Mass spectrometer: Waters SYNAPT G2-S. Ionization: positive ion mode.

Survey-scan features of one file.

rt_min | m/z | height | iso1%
10.19 | 327.241 | 4.0e2 | -
10.19 | 1030.369 | 3.7e2 | -
10.19 | 271.280 | 2.5e2 | -
10.20 | 226.222 | 3.5e2 | -
10.20 | 341.312 | 4.3e2 | -
10.20 | 812.570 | 3.0e2 | -
10.21 | 259.260 | 4.8e2 | -
10.21 | 170.132 | 3.4e2 | -
10.21 | 518.207 | 3.7e2 | -
10.22 | 1034.409 | 3.0e2 | -
10.24 | 187.148 | 3.1e2 | -
10.24 | 385.248 | 4.5e2 | -
10.24 | 139.126 | 2.2e2 | -
10.28 | 1000.310 | 3.0e2 | -
10.28 | 293.215 | 2.3e2 | -
10.28 | 307.277 | 4.1e2 | -
10.28 | 321.246 | 2.7e2 | -
10.28 | 708.581 | 4.0e2 | -
10.28 | 707.578 | 4.0e2 | -
10.28 | 284.339 | 2.4e2 | -
10.28 | 508.010 | 2.3e2 | -
10.28 | 1096.126 | 2.2e2 | -
10.29 | 242.244 | 4.3e2 | -
10.29 | 385.245 | 4.8e2 | -
10.29 | 950.315 | 3.8e2 | -
10.29 | 226.222 | 2.7e2 | -
10.29 | 1084.138 | 1.7e2 | -
10.30 | 979.330 | 3.4e2 | -
10.30 | 510.698 | 2.7e2 | -
10.30 | 194.122 | 4.2e2 | -
10.30 | 630.556 | 3.9e2 | -
10.31 | 187.148 | 3.8e2 | -
10.31 | 887.576 | 3.1e2 | -
10.31 | 183.198 | 2.8e2 | -
10.32 | 128.958 | 2.2e2 | -
10.34 | 707.581 | 4.4e2 | -
10.35 | 1034.400 | 3.6e2 | -
10.35 | 685.519 | 2.6e2 | -
10.35 | 149.026 | 1.8e2 | -
10.36 | 292.233 | 2.6e2 | -
10.36 | 836.563 | 2.5e2 | -
10.36 | 376.268 | 4.0e2 | -
10.36 | 1034.407 | 3.9e2 | -
10.36 | 341.311 | 3.9e2 | -
10.37 | 307.279 | 2.8e2 | -
10.37 | 150.116 | 2.4e2 | -
10.37 | 345.284 | 3.9e2 | -
10.37 | 261.134 | 2.2e2 | -
10.38 | 327.242 | 4.2e2 | -
10.38 | 769.142 | 5.2e2 | -
10.38 | 813.564 | 4.1e2 | 44
10.38 | 133.066 | 2.8e2 | -
10.39 | 284.335 | 5.3e2 | -
10.41 | 319.231 | 2.7e2 | -
10.41 | 490.675 | 1.9e2 | -
10.42 | 279.236 | 5.3e2 | -
10.42 | 341.101 | 2.7e2 | -
10.42 | 1005.376 | 2.5e2 | -
10.42 | 401.223 | 2.2e2 | -
10.43 | 1006.358 | 4.5e2 | -
10.43 | 292.235 | 3.1e2 | -
10.43 | 980.343 | 3.2e2 | -
10.43 | 497.350 | 2.3e2 | -
10.44 | 383.262 | 4.7e2 | -
10.44 | 508.012 | 5.1e2 | -
10.44 | 931.551 | 4.5e2 | 57
10.44 | 369.251 | 4.1e2 | -
10.44 | 490.172 | 5.1e2 | -
10.44 | 183.198 | 3.5e2 | -
10.44 | 261.133 | 3.0e2 | -
10.44 | 259.260 | 2.7e2 | -
10.45 | 284.337 | 4.7e2 | -
10.45 | 385.243 | 3.8e2 | -
10.45 | 279.238 | 3.6e2 | -
10.45 | 1034.393 | 3.4e2 | -
10.45 | 343.241 | 3.3e2 | -
10.45 | 925.529 | 3.3e2 | -
10.45 | 83.001 | 2.5e2 | -
10.46 | 345.251 | 5.5e2 | -
10.46 | 170.133 | 3.9e2 | -
10.46 | 521.656 | 2.7e2 | -
10.46 | 790.118 | 2.2e2 | -
10.46 | 383.250 | 1.8e2 | -
10.46 | 812.551 | 3.8e2 | -
10.46 | 1026.338 | 3.8e2 | -
10.46 | 128.958 | 2.8e2 | -
10.46 | 295.234 | 2.3e2 | -
10.46 | 383.257 | 3.6e2 | -
10.46 | 339.233 | 2.7e2 | -
10.47 | 159.062 | 2.8e2 | -
10.47 | 669.550 | 2.4e2 | -
10.47 | 367.293 | 2.0e2 | -
10.47 | 281.253 | 4.3e2 | -
10.47 | 685.519 | 3.8e2 | -
10.47 | 950.311 | 2.9e2 | -
10.47 | 293.217 | 2.8e2 | -
10.48 | 510.697 | 3.8e2 | -
10.48 | 1020.391 | 3.3e2 | -
10.48 | 770.138 | 1.9e2 | -
10.49 | 605.554 | 3.4e2 | -
10.52 | 834.542 | 1.8e2 | -
10.52 | 813.571 | 3.8e2 | -
10.52 | 509.357 | 3.4e2 | -
10.53 | 170.101 | 3.2e2 | -
10.53 | 341.100 | 2.9e2 | -
10.53 | 515.690 | 1.8e2 | -
10.53 | 319.232 | 2.7e2 | -
10.53 | 325.221 | 2.1e2 | -
10.54 | 261.133 | 3.6e2 | -
10.54 | 199.185 | 2.0e2 | -
10.54 | 383.253 | 2.5e2 | -
10.54 | 1035.410 | 2.4e2 | -
10.54 | 343.236 | 4.6e2 | -
10.54 | 932.550 | 2.9e2 | -
10.54 | 393.317 | 2.2e2 | -
10.55 | 469.364 | 2.5e2 | -
10.55 | 183.197 | 2.4e2 | -
10.55 | 490.674 | 3.1e2 | -
10.55 | 269.233 | 1.8e2 | -
10.56 | 344.306 | 3.0e2 | -
10.57 | 385.245 | 4.3e2 | -
10.57 | 319.232 | 3.9e2 | -
10.58 | 236.175 | 1.9e2 | -
10.58 | 395.293 | 3.1e2 | -
10.58 | 604.556 | 5.0e2 | -
10.58 | 652.555 | 2.3e2 | -
10.59 | 259.260 | 3.2e2 | -
10.59 | 376.266 | 2.2e2 | -
10.59 | 511.200 | 2.9e2 | -
10.59 | 518.204 | 4.5e2 | -
10.60 | 651.553 | 3.7e2 | -
10.60 | 1005.373 | 3.1e2 | -
10.60 | 659.516 | 1.9e2 | -
10.60 | 666.280 | 1.7e2 | -
10.60 | 490.173 | 4.8e2 | -
10.60 | 335.228 | 2.5e2 | -
10.60 | 579.540 | 1.3e2 | -
10.61 | 836.569 | 2.4e2 | -
10.61 | 159.064 | 2.8e2 | -
10.61 | 150.116 | 2.7e2 | -
10.61 | 321.247 | 2.4e2 | -
10.61 | 790.120 | 3.6e2 | -
10.61 | 814.570 | 2.8e2 | -
10.61 | 183.117 | 2.5e2 | -
10.61 | 296.197 | 2.0e2 | -
10.62 | 509.353 | 3.1e2 | -
10.62 | 932.544 | 2.0e2 | -
10.62 | 911.567 | 4.1e2 | 56
10.62 | 684.526 | 3.7e2 | -
10.62 | 475.658 | 2.1e2 | -
10.62 | 887.589 | 3.8e2 | -
10.62 | 59.062 | 3.1e2 | -
10.62 | 652.547 | 2.5e2 | -
10.63 | 261.132 | 5.2e2 | -
10.63 | 395.296 | 4.4e2 | -
10.63 | 305.116 | 3.2e2 | -
10.63 | 837.561 | 2.5e2 | -
10.63 | 295.230 | 2.2e2 | -
10.63 | 654.565 | 1.8e2 | -
10.63 | 171.153 | 4.4e2 | -
10.63 | 770.136 | 2.4e2 | -
10.63 | 931.545 | 4.3e2 | -
10.63 | 563.264 | 4.0e2 | -
10.63 | 83.000 | 3.2e2 | -
10.63 | 643.536 | 1.7e2 | -
10.64 | 341.100 | 3.1e2 | -
10.64 | 528.193 | 4.8e2 | -
10.64 | 369.251 | 3.4e2 | -
10.64 | 885.560 | 3.2e2 | -
10.65 | 503.189 | 5.1e2 | -
10.65 | 1026.338 | 2.1e2 | -
10.65 | 909.549 | 5.5e2 | -
10.65 | 925.537 | 5.2e2 | -
10.65 | 111.094 | 4.7e2 | -
10.65 | 1034.412 | 2.8e2 | -
10.65 | 950.304 | 2.5e2 | -
10.66 | 59.062 | 4.5e2 | -
10.66 | 1020.381 | 4.4e2 | -
10.66 | 684.524 | 3.5e2 | -
10.66 | 385.247 | 3.4e2 | -
10.66 | 319.230 | 3.4e2 | -
10.66 | 410.033 | 2.7e2 | -
10.66 | 210.190 | 2.1e2 | -
10.66 | 668.540 | 4.7e2 | -
10.66 | 345.254 | 3.7e2 | -
10.66 | 852.195 | 2.7e2 | -
10.66 | 269.229 | 2.5e2 | -
10.66 | 1020.396 | 2.4e2 | -
10.67 | 490.675 | 1.9e2 | -
10.67 | 399.224 | 1.6e2 | -
10.67 | 605.551 | 4.1e2 | -
10.67 | 509.355 | 2.0e2 | -
10.67 | 346.285 | 1.9e2 | -
10.67 | 395.284 | 1.5e2 | -
10.68 | 385.070 | 4.8e2 | -
10.68 | 366.290 | 3.6e2 | -
10.68 | 161.063 | 3.5e2 | -
10.68 | 1052.348 | 3.1e2 | -
10.68 | 302.292 | 2.0e2 | -
10.68 | 342.318 | 1.9e2 | -
